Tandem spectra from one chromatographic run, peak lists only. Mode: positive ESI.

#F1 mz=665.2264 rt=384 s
M/Z	relative abundance %
133.083	1.6
177.108	1.6
188.101	1.7
337.039	2.4
337.100	68.9
337.231	2.5
338.103	14.0
339.104	2.2
351.117	100.0
352.120	21.2
353.125	4.6
353.194	2.0
371.206	2.0
389.218	1.8
622.012	1.8
661.628	1.6
663.332	2.6
663.419	43.1

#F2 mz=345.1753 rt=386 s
M/Z	relative abundance %
105.032	40.2
106.035	2.9
119.046	8.6
149.056	11.7
163.072	46.3
164.076	4.5
210.960	2.8
215.008	2.9
215.041	11.0
228.972	3.2
233.051	10.9
289.112	44.5
290.121	4.6
345.176	100.0

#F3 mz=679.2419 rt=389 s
M/Z	relative abundance %
133.085	3.6
149.060	2.7
151.018	1.3
177.109	1.9
243.096	1.5
283.021	1.9
337.100	57.2
338.104	11.4
339.104	1.5
351.116	10.2
352.117	3.3
363.204	1.3
363.229	1.8
365.131	100.0
366.133	24.8
367.134	3.7
676.379	1.4
677.433	3.8

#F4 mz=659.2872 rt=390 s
M/Z	relative abundance %
101.058	4.4
235.034	7.0
289.113	6.7
291.092	19.1
292.092	3.4
337.100	46.4
338.104	10.3
345.175	97.3
346.176	16.9
347.101	8.4
347.154	100.0
348.158	17.0
351.116	4.9
357.141	3.6
469.047	3.6
619.222	8.4
657.347	5.4
657.385	4.2

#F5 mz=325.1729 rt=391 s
M/Z	relative abundance %
98.983	48.2
109.003	10.2
110.983	16.1
136.998	100.0
138.001	5.5
138.977	69.9
149.058	4.2
155.009	12.2
156.987	73.7
157.991	3.5
174.999	5.2
211.070	5.6
213.046	7.9
215.021	6.9

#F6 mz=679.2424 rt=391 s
M/Z	relative abundance %
89.058	1.2
133.083	1.5
243.089	1.4
323.193	1.1
337.099	67.6
337.188	1.1
338.057	1.7
338.103	13.2
339.106	1.7
347.156	1.1
365.131	100.0
366.136	27.5
367.135	2.1
387.199	1.3
677.351	1.7
677.435	2.9

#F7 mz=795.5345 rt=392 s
M/Z	relative abundance %
124.075	1.0
133.087	1.3
321.155	0.9
792.455	1.6
792.966	1.1
793.423	1.3
793.470	2.7
795.533	100.0

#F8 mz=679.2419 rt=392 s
M/Z	relative abundance %
335.215	1.8
337.100	100.0
337.197	1.2
337.230	1.5
338.103	20.1
339.106	2.6
365.131	64.4
366.134	14.8
367.137	1.9

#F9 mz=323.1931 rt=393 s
M/Z	relative abundance %
98.982	5.0
105.032	6.0
109.003	8.9
110.983	2.4
136.998	100.0
138.000	4.7
138.977	9.0
155.009	12.1
156.987	10.2
197.008	2.5
211.071	5.3

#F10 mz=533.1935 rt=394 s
M/Z	relative abundance %
105.032	74.5
106.035	4.9
149.058	6.2
163.072	62.9
164.076	8.3
178.999	4.2
197.009	6.7
215.019	9.6
341.066	3.1
359.076	5.4
362.123	76.1
363.125	8.3
399.107	10.5
503.131	100.0
504.134	30.0
505.135	7.8
521.139	12.3
522.145	3.7

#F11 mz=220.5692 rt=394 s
M/Z	relative abundance %
77.038	7.0
95.048	15.1
105.033	79.3
106.038	6.6
126.982	4.5
137.996	4.6
148.990	4.8
150.982	22.8
152.985	5.0
160.989	14.3
164.959	4.8
168.995	17.4
178.998	43.0
182.968	4.4
197.010	80.8
212.983	4.9
215.020	100.0
216.022	4.5

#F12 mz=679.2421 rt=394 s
M/Z	relative abundance %
335.189	1.4
335.211	1.4
337.099	100.0
337.233	1.0
338.103	21.3
339.105	2.0
365.131	60.8
366.134	14.5
367.137	1.8

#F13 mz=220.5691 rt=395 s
M/Z	relative abundance %
56.967	6.1
77.040	8.4
95.049	14.6
105.033	92.7
106.034	7.2
106.050	6.6
150.981	20.7
151.986	7.0
160.987	21.8
168.992	14.1
178.999	31.7
197.009	56.7
215.019	100.0
216.025	9.5
219.012	5.5

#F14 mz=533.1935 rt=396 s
M/Z	relative abundance %
105.032	59.5
106.035	7.8
163.072	54.8
164.077	9.6
178.998	3.2
197.010	5.9
215.018	9.7
359.078	6.0
362.122	67.0
363.125	8.9
399.102	6.7
503.130	100.0
504.136	31.8
505.133	4.3
507.120	3.5
521.136	10.7
530.286	3.2
531.365	4.1

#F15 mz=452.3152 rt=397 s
M/Z	relative abundance %
89.059	8.5
101.096	13.1
107.068	4.5
111.043	13.1
145.121	21.5
155.067	100.0
156.071	7.1
157.083	29.4
158.088	3.6
163.131	40.6
173.078	20.5
217.104	12.9
255.154	14.9
261.130	11.9
273.163	4.7
313.157	3.9
317.191	32.6
449.244	5.6

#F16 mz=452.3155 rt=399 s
M/Z	relative abundance %
89.058	18.3
101.094	6.3
105.032	14.4
107.068	6.0
111.042	11.7
145.120	33.9
149.058	7.9
155.068	100.0
156.074	12.5
157.082	28.3
163.073	6.9
163.129	47.0
173.077	15.7
217.102	24.4
255.156	11.9
261.130	7.8
295.067	18.4
317.191	29.2

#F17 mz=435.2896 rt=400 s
M/Z	relative abundance %
89.058	4.8
105.034	6.8
111.043	18.0
127.076	3.8
137.054	4.7
145.121	13.0
149.059	5.2
155.068	100.0
156.072	9.2
157.082	17.6
163.073	7.3
163.131	15.1
173.080	6.7
197.014	3.9
217.102	4.5
261.126	3.8
317.192	9.1
405.160	7.1

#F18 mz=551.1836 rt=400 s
M/Z	relative abundance %
105.032	9.9
106.036	1.0
149.057	100.0
150.061	10.8
163.074	1.1
193.083	6.4

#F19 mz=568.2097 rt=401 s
M/Z	relative abundance %
105.033	7.7
121.063	1.0
149.057	100.0
150.061	9.2
163.072	3.0
193.082	10.2
194.085	1.5
199.176	1.1
227.170	1.9
233.076	3.1
295.069	3.9
340.256	1.5
362.119	1.5
381.089	1.7
451.134	1.8
551.255	1.2
565.312	1.3
566.329	3.8

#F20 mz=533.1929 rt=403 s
M/Z	relative abundance %
105.032	75.8
106.036	6.2
163.073	90.1
164.076	10.5
178.998	5.2
197.009	8.1
215.019	12.6
301.104	34.2
362.122	100.0
363.126	13.1
381.096	14.2
399.106	49.0
400.110	11.6
503.131	92.9
504.134	30.3
505.135	6.2
521.141	36.0
522.144	10.3

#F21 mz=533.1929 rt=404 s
M/Z	relative abundance %
105.032	82.6
106.036	7.2
163.073	100.0
164.076	12.4
178.999	6.8
197.009	9.6
215.019	12.9
301.104	34.2
362.122	90.4
363.125	11.2
381.096	17.2
399.105	58.5
400.109	13.9
503.130	94.3
504.133	28.6
505.136	6.0
521.140	33.2
522.143	10.7

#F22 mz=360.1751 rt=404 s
M/Z	relative abundance %
95.048	1.6
105.032	83.7
106.035	6.2
160.989	1.5
163.073	100.0
164.076	8.5
165.078	1.1
178.999	3.2
197.009	6.1
215.019	10.4

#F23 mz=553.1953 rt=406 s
M/Z	relative abundance %
105.032	11.1
106.048	5.3
149.057	100.0
150.061	12.1
163.071	6.0
164.075	1.1
193.082	8.1
233.077	1.3
333.090	17.2
334.091	2.8
362.120	1.2
388.299	2.2
431.163	11.2
432.163	4.2
553.196	87.9

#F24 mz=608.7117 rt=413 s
M/Z	relative abundance %
89.060	34.4
102.067	15.6
121.064	27.1
124.079	13.8
133.086	80.6
144.077	31.4
146.092	11.4
147.078	17.2
165.091	11.5
166.089	22.3
177.112	40.8
247.204	51.3
291.231	17.6
407.201	23.3
451.226	28.0
495.253	18.9
605.419	100.0
606.424	55.3

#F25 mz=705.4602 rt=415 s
M/Z	relative abundance %
89.062	4.0
102.070	1.8
121.067	3.2
124.083	2.8
133.088	10.1
144.079	1.6
147.083	1.6
163.078	3.9
165.094	1.9
177.116	4.5
247.210	6.3
291.238	4.7
365.143	100.0
366.147	19.7
367.150	2.1
702.427	7.6
702.930	6.4
703.430	3.0

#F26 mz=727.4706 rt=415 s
M/Z	relative abundance %
89.062	38.8
102.070	19.2
121.067	27.7
124.083	23.8
133.088	100.0
144.079	24.1
146.096	15.6
147.083	14.8
165.094	17.3
166.094	20.5
177.115	53.0
247.211	62.0
291.237	46.5
407.212	18.2
451.241	20.6
724.440	89.3
724.944	78.3
725.446	35.6

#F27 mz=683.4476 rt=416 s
M/Z	relative abundance %
89.062	33.5
102.070	16.9
121.067	36.3
124.083	26.0
133.088	100.0
144.079	16.5
146.096	13.2
147.083	15.8
155.102	18.8
165.094	18.2
166.093	15.4
177.115	49.4
247.210	63.2
291.237	43.2
407.214	12.6
680.412	81.6
680.915	60.5
681.417	34.2

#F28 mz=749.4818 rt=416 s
M/Z	relative abundance %
89.062	39.0
102.070	15.6
121.067	23.8
124.083	21.9
133.088	100.0
144.080	28.0
155.103	14.7
165.094	20.5
166.093	29.5
177.115	48.8
221.143	15.2
247.211	63.6
291.237	56.3
407.213	19.6
451.239	17.7
746.454	82.9
746.958	77.7
747.462	36.3

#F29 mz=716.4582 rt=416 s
M/Z	relative abundance %
89.062	47.0
121.067	24.2
133.088	100.0
144.079	31.5
147.083	17.8
165.094	18.6
166.093	29.4
177.115	53.3
221.142	20.4
247.210	73.6
248.214	13.9
291.238	54.4
292.242	15.5
407.213	31.3
451.240	39.3
495.265	26.1
713.423	25.0
713.923	14.4

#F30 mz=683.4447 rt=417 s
M/Z	relative abundance %
89.063	48.9
102.071	19.5
121.068	34.2
124.084	23.7
133.089	100.0
144.079	21.2
147.083	14.8
155.102	12.6
165.094	18.6
166.094	15.9
177.116	41.0
247.211	63.2
291.239	41.8
407.215	15.1
451.241	17.5
680.416	87.6
680.917	69.5
681.421	34.6

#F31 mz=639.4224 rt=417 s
M/Z	relative abundance %
89.062	46.6
102.070	18.1
121.067	42.0
124.083	20.3
133.089	89.8
144.080	16.0
146.097	14.1
147.082	13.1
155.103	13.5
165.095	23.2
177.116	37.9
247.211	58.3
291.239	33.7
407.215	15.9
451.239	15.5
636.389	100.0
636.890	76.2
637.391	36.1

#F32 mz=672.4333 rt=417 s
M/Z	relative abundance %
89.062	54.6
121.067	29.5
133.089	100.0
144.080	34.7
147.084	19.4
165.095	17.9
166.094	27.4
177.117	57.0
221.142	15.2
247.211	77.3
248.216	16.9
291.239	56.3
363.185	16.0
407.214	41.2
451.241	46.5
452.246	14.3
495.268	31.0
669.403	25.2

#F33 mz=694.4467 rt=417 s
M/Z	relative abundance %
89.062	53.2
121.068	24.1
133.089	100.0
144.079	40.3
147.083	21.0
149.099	17.1
165.096	18.8
166.094	31.9
177.115	53.9
247.211	79.5
248.215	16.5
291.238	58.6
407.214	40.1
451.241	47.9
495.270	33.5
669.395	14.7
691.414	24.6
691.916	20.1

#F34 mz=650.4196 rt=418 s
M/Z	relative abundance %
89.063	47.3
121.067	29.7
133.089	100.0
144.080	24.6
147.083	24.7
165.094	16.9
166.094	14.6
177.116	45.1
247.211	67.0
248.214	16.3
291.239	49.5
292.242	14.6
363.186	16.9
407.213	37.2
451.241	50.8
452.244	13.5
495.270	35.6
647.384	13.6

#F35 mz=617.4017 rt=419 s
M/Z	relative abundance %
89.062	31.7
102.070	13.5
121.067	31.2
124.084	16.3
133.089	69.0
144.080	15.7
165.093	13.9
177.116	26.5
247.211	42.8
291.238	25.6
407.214	12.6
451.240	14.7
477.998	16.6
540.017	39.7
558.030	14.4
614.374	100.0
614.875	65.3
615.376	29.3

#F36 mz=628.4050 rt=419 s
M/Z	relative abundance %
89.062	59.9
121.067	39.1
133.089	100.0
144.080	34.2
147.082	21.3
165.093	22.0
166.095	17.1
177.117	46.0
247.210	89.1
248.215	15.0
291.238	48.9
363.186	22.3
407.214	44.2
451.241	54.5
495.266	33.5
603.352	16.3
625.044	20.6
625.375	25.4

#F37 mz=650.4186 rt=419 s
M/Z	relative abundance %
89.063	61.6
121.067	40.0
133.088	100.0
144.080	38.1
147.084	21.3
149.099	19.7
165.093	23.9
166.094	24.1
177.116	61.9
221.144	21.0
247.211	89.9
291.238	55.0
337.112	44.5
363.186	21.8
407.213	41.3
451.240	53.9
495.267	35.6
647.385	30.1

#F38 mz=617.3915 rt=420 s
M/Z	relative abundance %
89.062	39.9
121.067	37.4
133.088	65.0
147.083	17.6
165.094	18.7
177.116	30.8
247.210	50.5
291.237	27.3
319.230	15.8
451.240	20.7
455.995	15.5
476.002	19.3
478.000	31.7
540.017	81.8
558.028	28.4
614.373	100.0
614.875	62.9
615.377	30.7

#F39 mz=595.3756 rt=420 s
M/Z	relative abundance %
89.062	4.8
102.069	1.9
121.068	5.3
124.083	2.4
133.088	8.3
144.079	2.5
147.082	2.0
165.094	2.2
177.116	4.2
247.210	5.6
291.237	3.4
407.210	1.9
451.239	2.7
495.266	1.4
592.360	14.3
592.859	9.8
593.362	6.1
595.368	100.0

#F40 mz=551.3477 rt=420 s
M/Z	relative abundance %
89.062	5.7
102.069	2.9
121.067	8.4
124.082	1.8
133.088	9.1
144.078	1.6
147.084	3.0
165.093	3.4
177.115	4.7
247.210	6.3
291.238	3.0
407.212	2.8
451.239	3.3
548.332	16.7
548.834	9.5
549.330	12.3
549.662	4.7
551.340	100.0

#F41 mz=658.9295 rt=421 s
M/Z	relative abundance %
89.062	44.2
102.070	14.2
121.067	32.4
124.084	17.6
133.088	100.0
144.079	25.3
147.083	21.6
155.102	14.1
165.094	19.5
166.093	21.8
177.115	55.4
221.143	14.9
247.210	76.8
291.237	43.8
365.144	21.9
407.212	19.3
451.238	22.1
495.267	12.8

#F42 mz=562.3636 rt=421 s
M/Z	relative abundance %
89.062	44.1
121.067	52.2
133.089	100.0
135.083	17.5
144.079	23.7
147.084	17.9
149.062	32.7
149.099	16.8
163.078	39.0
165.094	21.7
177.116	44.6
227.133	23.8
247.210	62.8
291.236	30.8
363.185	16.9
407.212	48.0
451.242	55.6
495.267	40.1

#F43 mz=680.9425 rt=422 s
M/Z	relative abundance %
89.062	51.6
102.070	18.2
121.067	37.8
124.083	16.2
133.088	100.0
144.080	22.9
147.083	21.5
165.093	18.6
166.092	17.9
177.115	57.2
221.141	15.8
247.210	66.7
291.237	55.3
337.111	29.6
365.143	77.5
407.212	25.6
451.238	26.2
495.266	14.4

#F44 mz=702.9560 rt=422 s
M/Z	relative abundance %
89.062	33.9
121.067	29.4
124.083	17.7
133.088	100.0
144.080	28.4
146.096	12.9
147.082	15.8
165.093	17.6
166.093	22.7
177.116	49.6
188.107	16.1
221.143	16.5
247.211	67.7
291.237	46.5
365.143	22.2
407.212	20.8
451.239	24.0
495.267	16.1

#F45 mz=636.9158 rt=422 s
M/Z	relative abundance %
85.104	16.1
89.062	48.3
121.067	40.0
124.083	22.6
133.088	100.0
144.079	33.1
147.083	20.5
149.099	18.3
165.095	21.9
166.094	17.3
177.115	47.6
247.210	69.9
291.237	38.4
337.110	24.3
407.212	21.3
451.239	27.2
495.266	22.2
633.430	17.0

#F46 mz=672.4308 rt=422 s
M/Z	relative abundance %
89.062	37.7
121.066	32.9
133.088	100.0
144.080	30.9
147.083	24.5
165.095	23.2
166.094	24.1
177.115	50.4
221.143	17.5
247.210	70.3
291.237	52.5
363.186	20.9
407.214	35.7
451.240	46.2
495.265	33.4
647.376	20.3
669.399	34.8
669.895	24.4

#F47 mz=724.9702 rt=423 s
M/Z	relative abundance %
89.062	39.5
121.067	24.0
124.084	17.9
133.088	100.0
144.078	33.2
165.094	19.1
166.094	18.7
177.116	39.0
188.107	19.2
247.210	56.5
291.236	51.9
292.241	14.8
365.143	15.4
407.210	21.2
451.241	24.4
495.267	18.7
721.483	20.3
722.505	16.7

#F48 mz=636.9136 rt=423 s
M/Z	relative abundance %
89.062	41.1
102.069	18.2
121.067	32.2
133.088	100.0
144.079	27.5
147.083	18.0
165.094	23.2
166.094	23.0
177.114	46.5
188.106	16.6
247.209	77.4
291.237	49.8
337.112	47.6
338.114	17.6
407.211	20.2
451.239	29.3
495.265	20.1
633.426	21.5

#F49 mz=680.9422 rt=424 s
M/Z	relative abundance %
89.062	27.0
121.066	19.9
133.088	55.7
144.079	19.3
147.084	12.0
165.092	15.0
166.093	14.4
177.114	39.5
247.210	44.4
291.237	34.2
337.110	41.7
365.142	100.0
366.146	23.6
407.214	13.3
451.236	15.1
495.264	12.5
677.458	16.8
678.463	10.4

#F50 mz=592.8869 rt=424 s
M/Z	relative abundance %
89.062	47.0
102.070	16.8
121.067	49.0
124.083	20.6
133.088	100.0
144.079	26.3
147.083	24.5
165.094	19.6
166.091	19.5
177.114	48.9
221.141	17.7
247.209	64.4
291.236	40.5
407.210	21.8
451.239	22.8
495.266	21.9
589.401	21.9
590.404	16.9

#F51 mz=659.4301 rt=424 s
M/Z	relative abundance %
89.062	39.3
121.067	21.4
124.083	21.1
133.088	85.2
144.080	29.5
147.083	19.5
149.098	16.3
165.092	22.1
166.094	22.3
177.114	48.4
221.141	15.5
247.210	59.3
291.237	41.9
365.142	100.0
366.144	19.6
407.215	20.3
451.238	24.3
495.266	22.1

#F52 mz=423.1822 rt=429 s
M/Z	relative abundance %
133.087	1.4
163.051	1.1
189.042	1.2
207.056	1.1
233.072	1.1
243.103	1.8
265.256	1.2
301.144	31.5
302.148	6.2
353.204	5.6
371.210	6.9
420.285	25.7
421.286	7.4
423.180	100.0

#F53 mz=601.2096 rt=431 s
M/Z	relative abundance %
89.061	2.1
133.088	2.9
149.060	1.0
177.113	2.2
233.080	14.5
234.085	2.1
261.111	1.2
261.223	1.0
365.140	1.7
381.098	17.7
382.101	3.5
409.129	0.9
421.132	1.3
479.172	13.5
480.175	4.1
481.182	0.8
599.360	2.8
601.209	100.0

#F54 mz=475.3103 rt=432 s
M/Z	relative abundance %
89.060	4.0
102.065	1.3
133.087	6.1
166.090	1.4
177.115	3.9
207.059	1.8
233.076	1.7
251.085	1.5
262.120	1.4
277.105	1.5
423.170	1.2
427.330	1.2
451.284	1.5
472.301	29.1
472.803	17.7
473.348	100.0
473.809	2.1
475.311	93.2

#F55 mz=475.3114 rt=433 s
M/Z	relative abundance %
89.062	5.1
102.068	1.5
124.078	1.8
133.088	7.2
142.085	2.6
144.076	2.5
154.088	2.5
177.116	2.3
207.055	2.0
221.144	1.5
233.071	1.5
251.081	3.9
277.096	2.0
450.289	1.6
472.302	25.5
472.805	19.4
473.349	100.0
475.310	96.7

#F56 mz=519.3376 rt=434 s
M/Z	relative abundance %
85.103	1.3
89.060	1.9
102.069	1.1
133.087	6.0
144.078	1.6
147.083	1.2
177.111	1.8
207.058	1.1
221.141	1.0
251.082	1.3
277.096	0.9
318.204	1.2
333.189	1.6
419.232	1.4
516.328	12.6
516.829	8.8
517.375	62.0
519.337	100.0

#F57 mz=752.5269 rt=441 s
M/Z	relative abundance %
751.524	100.0
752.528	35.7

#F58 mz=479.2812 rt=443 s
M/Z	relative abundance %
89.062	5.2
109.005	2.4
133.087	7.8
137.000	42.9
147.021	3.7
155.011	2.8
177.113	3.2
191.011	19.2
193.064	3.8
200.996	10.4
219.007	100.0
220.010	7.3
237.017	8.1
275.070	6.8
283.177	2.8
293.081	10.1
349.145	6.1
477.323	3.5

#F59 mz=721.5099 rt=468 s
M/Z	relative abundance %
177.113	1.8
718.450	2.1
718.496	1.4
719.427	2.2
719.471	2.7
721.511	100.0

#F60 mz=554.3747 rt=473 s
M/Z	relative abundance %
117.090	1.1
133.089	1.6
149.062	1.1
347.174	0.9
551.366	4.3
551.866	1.5
552.364	1.0
554.375	100.0

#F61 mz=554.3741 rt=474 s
M/Z	relative abundance %
133.085	2.6
175.131	1.6
389.255	2.1
447.300	1.5
551.336	2.0
551.380	3.9
551.863	2.3
554.374	100.0

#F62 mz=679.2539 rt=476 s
M/Z	relative abundance %
243.102	2.3
333.277	1.0
337.106	43.1
338.109	10.6
365.058	1.6
365.138	100.0
366.140	21.8
367.146	2.5
677.485	49.0

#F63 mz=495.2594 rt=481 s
M/Z	relative abundance %
101.065	3.8
133.084	7.5
177.112	3.0
205.024	2.8
207.067	3.3
383.134	11.2
439.196	33.1
440.197	7.9
492.336	3.8
493.253	4.5
493.332	100.0
495.259	98.3

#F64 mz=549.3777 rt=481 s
M/Z	relative abundance %
115.076	2.8
233.077	3.6
337.106	22.8
338.105	3.4
545.400	2.8
546.288	2.3
546.332	2.9
546.410	58.3
547.408	19.6
549.380	100.0

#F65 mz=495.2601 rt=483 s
M/Z	relative abundance %
177.113	3.0
383.131	12.0
384.146	3.3
385.147	3.8
413.343	2.7
439.197	34.5
440.201	9.2
441.213	20.3
442.211	4.3
493.331	37.5
495.260	100.0

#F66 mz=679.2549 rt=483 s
M/Z	relative abundance %
337.106	46.7
338.109	10.2
339.111	1.6
365.138	100.0
366.141	24.1
367.145	2.2
677.369	1.6
677.483	37.3

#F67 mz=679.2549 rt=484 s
M/Z	relative abundance %
337.105	57.3
338.110	10.0
339.112	1.0
365.049	1.3
365.137	100.0
366.140	19.8
367.147	2.9
514.412	1.4
677.363	1.5
677.486	36.3

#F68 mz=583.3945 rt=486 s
M/Z	relative abundance %
89.060	2.1
133.087	2.0
149.064	1.1
177.114	1.1
232.130	1.0
371.231	1.3
483.366	1.5
558.020	3.7
580.391	1.2
580.886	1.9
581.297	2.4
581.374	2.4
583.396	100.0

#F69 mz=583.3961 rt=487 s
M/Z	relative abundance %
117.091	1.3
133.087	0.9
177.112	1.5
233.175	1.2
267.156	1.1
337.104	1.1
447.294	1.4
483.370	0.9
505.340	0.8
558.024	1.6
580.395	2.2
580.885	1.5
581.293	1.8
581.351	0.8
583.394	100.0

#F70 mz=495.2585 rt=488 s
M/Z	relative abundance %
133.087	8.2
269.141	7.0
365.200	6.8
385.149	35.5
386.154	7.1
439.199	19.2
441.209	100.0
442.216	10.1
493.332	84.4
495.259	50.6

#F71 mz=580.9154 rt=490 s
M/Z	relative abundance %
89.059	34.5
115.075	38.5
117.091	44.7
175.134	33.6
180.989	71.2
219.010	42.9
235.000	62.8
244.980	33.6
262.997	100.0
319.059	36.3
389.249	51.3
447.291	50.9
577.376	58.8
579.359	83.6

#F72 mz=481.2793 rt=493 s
M/Z	relative abundance %
133.099	3.8
425.216	6.7
443.350	7.6
478.361	3.6
479.333	8.6
481.279	100.0

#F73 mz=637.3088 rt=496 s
M/Z	relative abundance %
147.118	4.0
189.165	1.6
239.048	2.9
295.113	2.1
325.200	4.1
337.025	21.1
337.105	2.8
338.030	1.3
393.088	31.8
394.091	5.2
449.148	1.5
469.123	5.4
525.184	24.9
526.186	8.0
581.246	100.0
582.250	30.7
583.250	5.6
637.308	39.4

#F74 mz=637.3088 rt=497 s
M/Z	relative abundance %
147.116	7.8
189.164	1.8
239.048	5.2
295.110	3.0
325.200	6.7
337.026	29.6
337.102	4.3
338.029	4.3
393.088	41.3
394.091	5.9
449.147	1.8
469.123	6.7
525.183	34.3
526.187	9.9
581.245	100.0
582.248	31.9
583.252	6.4
637.309	34.5

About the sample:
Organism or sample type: Homo sapiens
Instrument: maXis
Preparation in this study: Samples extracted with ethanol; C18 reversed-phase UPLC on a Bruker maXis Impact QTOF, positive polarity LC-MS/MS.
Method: C18 RP-UPLC maXis Impact positive mode
Material: skin swab
Clinical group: healthy late preterm infant
